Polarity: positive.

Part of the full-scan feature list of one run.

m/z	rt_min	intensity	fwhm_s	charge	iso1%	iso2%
149.021	12.59	2.5e1	5	-	-	-
468.385	12.59	1.5e1	4	-	-	-
600.447	12.59	8.1e0	5	-	-	-
140.995	12.60	2.7e1	15	-	-	-
517.359	12.60	1.0e1	4	-	-	-
561.392	12.60	1.0e1	5	-	-	-
113.965	12.61	4.2e1	13	-	-	-
182.969	12.61	2.9e1	12	-	-	-
223.989	12.61	1.4e1	3	-	-	-
184.983	12.62	4.5e1	7	-	-	-
241.887	12.63	2.7e1	7	-	-	-
100.953	12.63	7.1e0	4	-	-	-
101.069	12.63	1.4e1	6	-	-	-
114.017	12.63	1.2e1	4	-	-	-
165.985	12.64	1.7e1	4	-	-	-
473.342	12.65	1.9e1	6	-	-	-
380.328	12.65	6.1e0	4	-	-	-
158.964	12.66	4.9e1	2	-	-	-
130.971	12.66	1.7e1	4	-	-	-
512.417	12.68	2.1e1	7	-	-	-
100.011	12.68	1.3e1	4	-	-	-
142.995	12.68	1.0e1	4	-	-	-
125.965	12.69	1.2e1	3	-	-	-
513.412	12.69	1.1e1	6	-	-	-
101.505	12.72	1.0e1	14	-	-	-
272.904	12.72	8.1e0	4	-	-	-
158.960	12.73	3.3e1	4	-	-	-
429.320	12.73	2.3e1	8	-	-	-
182.967	12.74	2.9e1	9	-	-	-
241.881	12.74	2.1e1	12	-	-	-
145.951	12.74	2.0e1	8	-	-	-
286.903	12.74	7.1e0	3	-	-	-
143.959	12.75	4.0e1	23	-	-	-
140.999	12.75	2.3e1	3	-	-	-
111.980	12.75	9.1e0	4	-	-	-
101.007	12.75	7.1e0	5	-	-	-
156.990	12.76	1.3e1	5	-	-	-
256.914	12.77	8.7e0	3	-	-	-
385.302	12.78	1.0e1	4	-	-	-
124.958	12.78	8.1e0	4	-	-	-
158.966	12.79	3.3e1	13	-	-	-
128.952	12.79	2.2e1	10	-	-	-
149.023	12.79	1.1e1	3	-	-	-
429.314	12.79	3.4e1	16	-	-	-
474.357	12.79	1.1e1	3	-	-	-
101.009	12.79	1.0e1	10	-	-	-
100.010	12.80	1.4e1	7	-	-	-
158.962	12.83	3.6e1	11	-	-	-
101.503	12.83	8.6e0	3	-	-	-
101.067	12.84	1.3e1	5	-	-	-
126.960	12.84	6.1e0	5	-	-	-
286.902	12.84	6.1e0	7	-	-	-
100.956	12.84	6.1e0	4	-	-	-
115.966	12.85	3.1e1	28	-	-	-
112.515	12.85	2.6e1	21	-	-	-
407.330	12.85	1.5e1	2	-	-	-
142.989	12.87	1.4e1	4	-	-	-
394.347	12.88	1.7e1	6	-	-	-
386.310	12.89	7.1e0	5	-	-	-
165.988	12.90	1.7e1	12	-	-	-
140.952	12.90	7.7e0	4	-	-	-
366.369	12.90	1.4e1	4	-	-	-
385.295	12.91	2.3e1	8	-	-	-
137.965	12.91	1.7e1	8	-	-	-
158.001	12.92	1.4e1	4	-	-	-
565.200	12.93	1.1e1	6	-	-	-
130.003	12.93	9.1e0	5	-	-	-
468.371	12.94	7.1e0	3	-	-	-
101.071	12.95	1.9e1	7	-	-	-
182.190	12.95	6.7e0	3	-	-	-
158.005	12.97	1.7e1	4	-	-	-
563.185	12.97	7.1e0	5	-	-	-
113.013	12.98	2.6e1	9	-	-	-
145.951	12.98	2.2e1	4	-	-	-
101.504	12.98	1.0e1	8	-	-	-
141.951	12.99	2.1e1	5	-	-	-
509.278	13.00	2.5e1	7	-	-	-
363.308	13.00	2.1e1	3	-	-	-
130.005	13.00	7.1e0	4	-	-	-
160.975	13.00	7.1e0	4	-	-	-
364.341	13.01	1.4e1	4	-	-	-
531.411	13.01	2.8e1	5	-	-	-
182.964	13.01	2.7e1	7	-	-	-
873.518	13.01	1.7e1	3	-	-	-
452.399	13.01	1.1e1	6	-	-	-
145.955	13.02	2.5e1	10	-	-	-
549.399	13.02	2.1e1	3	-	-	-
659.364	13.02	1.4e1	4	-	-	-
137.962	13.02	1.4e1	4	-	-	-
101.073	13.03	1.1e1	3	-	-	-
335.254	13.03	9.1e0	5	-	-	-
138.978	13.03	8.1e0	5	-	-	-
510.280	13.04	8.6e0	4	-	-	-
102.093	13.04	6.1e0	4	-	-	-
545.388	13.04	6.1e0	5	-	-	-
184.987	13.05	4.8e1	26	-	-	-
243.885	13.05	2.4e1	9	-	-	-
157.998	13.05	1.9e1	6	-	-	-
223.984	13.05	1.5e1	6	-	-	-
130.009	13.05	8.1e0	3	-	-	-
465.715	13.05	6.2e0	5	-	-	-
438.358	13.06	6.1e0	6	-	-	-
143.960	13.07	4.4e1	4	-	-	-
101.006	13.07	1.0e1	7	-	-	-
149.016	13.07	7.1e0	5	-	-	-
429.309	13.08	1.2e1	3	-	-	-
407.334	13.08	8.1e0	3	-	-	-
144.980	13.09	1.5e1	5	-	-	-
156.994	13.09	1.2e1	4	-	-	-
115.964	13.10	2.4e1	5	-	-	-
100.959	13.10	8.2e0	5	-	-	-
182.190	13.10	8.1e0	6	-	-	-
165.991	13.11	2.0e1	4	-	-	-
284.916	13.11	1.5e1	3	-	-	-
101.510	13.11	1.1e1	5	-	-	-
125.965	13.11	1.0e1	4	-	-	-
142.994	13.12	1.8e1	11	-	-	-
256.919	13.12	1.0e1	5	-	-	-
465.212	13.12	1.3e1	4	-	-	-
101.073	13.12	1.2e1	3	-	-	-
153.956	13.12	7.1e0	4	-	-	-
184.985	13.13	5.4e1	12	-	-	-
145.958	13.14	1.7e1	6	-	-	-
117.962	13.14	1.3e1	8	-	-	-
178.990	13.14	1.0e1	8	-	-	-
890.565	13.14	9.1e0	6	-	-	-
111.970	13.15	6.8e0	5	-	-	-
223.994	13.16	1.9e1	5	-	-	-
158.001	13.16	1.3e1	4	-	-	-
313.906	13.16	1.0e1	6	-	-	-
484.366	13.16	6.1e0	3	-	-	-
243.887	13.17	2.6e1	4	-	-	-
341.265	13.17	8.1e0	9	-	-	-
336.305	13.17	7.1e0	6	-	-	-
337.279	13.17	2.8e1	3	-	-	-
130.966	13.18	1.2e1	4	-	-	-
158.963	13.19	3.2e1	9	-	-	-
165.980	13.22	1.4e1	4	-	-	-
141.986	13.23	2.7e1	5	-	-	-
100.011	13.23	2.0e1	8	-	-	-
313.916	13.23	9.0e0	4	-	-	-
112.518	13.23	2.6e1	13	-	-	-
145.954	13.23	1.8e1	7	-	-	-
115.967	13.25	3.2e1	11	-	-	-
570.457	13.25	1.0e1	4	-	-	-
457.226	13.25	1.0e1	6	-	-	-
286.903	13.25	6.9e0	4	-	-	-
112.092	13.25	6.1e0	4	-	-	-
140.998	13.27	3.3e1	11	-	-	-
113.964	13.27	2.4e1	7	-	-	-
128.952	13.27	1.5e1	8	-	-	-
111.520	13.28	5.0e1	62	-	-	-
158.967	13.28	2.9e1	4	-	-	-
110.015	13.28	2.3e1	4	-	-	-
114.013	13.28	8.3e0	6	-	-	-
146.978	13.28	6.1e0	5	-	-	-
435.248	13.28	2.3e1	9	-	-	-
137.966	13.28	1.4e1	9	-	-	-
141.981	13.29	2.8e1	3	-	-	-
117.961	13.30	1.2e1	5	-	-	-
337.276	13.34	5.6e1	6	-	-	-
101.510	13.34	1.1e1	9	-	-	-
156.988	13.34	9.1e0	6	-	-	-
100.959	13.34	6.1e0	6	-	-	-
363.311	13.34	6.1e0	6	-	-	-
149.020	13.35	6.1e0	9	-	-	-
145.958	13.36	1.6e1	4	-	-	-
182.963	13.37	3.4e1	3	-	-	-
113.016	13.38	3.6e1	33	-	-	-
154.969	13.38	1.5e1	5	-	-	-
101.072	13.38	1.3e1	6	-	-	-
256.915	13.38	1.2e1	6	-	-	-
243.884	13.39	4.4e1	5	-	-	-
115.966	13.39	3.6e1	24	-	-	-
241.884	13.39	2.9e1	6	-	-	-
158.963	13.39	2.8e1	6	-	-	-
354.916	13.39	7.1e0	3	-	-	-
143.957	13.39	5.4e1	10	-	-	-
482.397	13.40	1.5e1	7	-	-	-
138.977	13.40	1.2e1	3	-	-	-
125.972	13.40	9.1e0	4	-	-	-
182.967	13.41	3.3e1	6	-	-	-
110.018	13.41	3.0e1	42	-	-	-
417.244	13.41	2.7e1	5	-	-	-
102.088	13.43	6.1e0	6	-	-	-
114.013	13.44	7.1e0	4	-	-	-
139.027	13.44	6.6e0	4	-	-	-
159.963	13.45	6.1e0	3	-	-	-
284.910	13.45	1.5e1	6	-	-	-
112.515	13.46	2.8e1	6	-	-	-
117.960	13.46	1.4e1	4	-	-	-
113.965	13.47	2.6e1	26	-	-	-
112.088	13.47	6.7e0	5	-	-	-
128.955	13.48	9.1e0	5	-	-	-
366.371	13.49	6.1e0	7	-	-	-
473.252	13.50	1.0e1	6	-	-	-
421.342	13.50	8.1e0	3	-	-	-
183.962	13.50	6.9e0	6	-	-	-
142.988	13.51	1.8e1	7	-	-	-
100.957	13.51	9.1e0	5	-	-	-
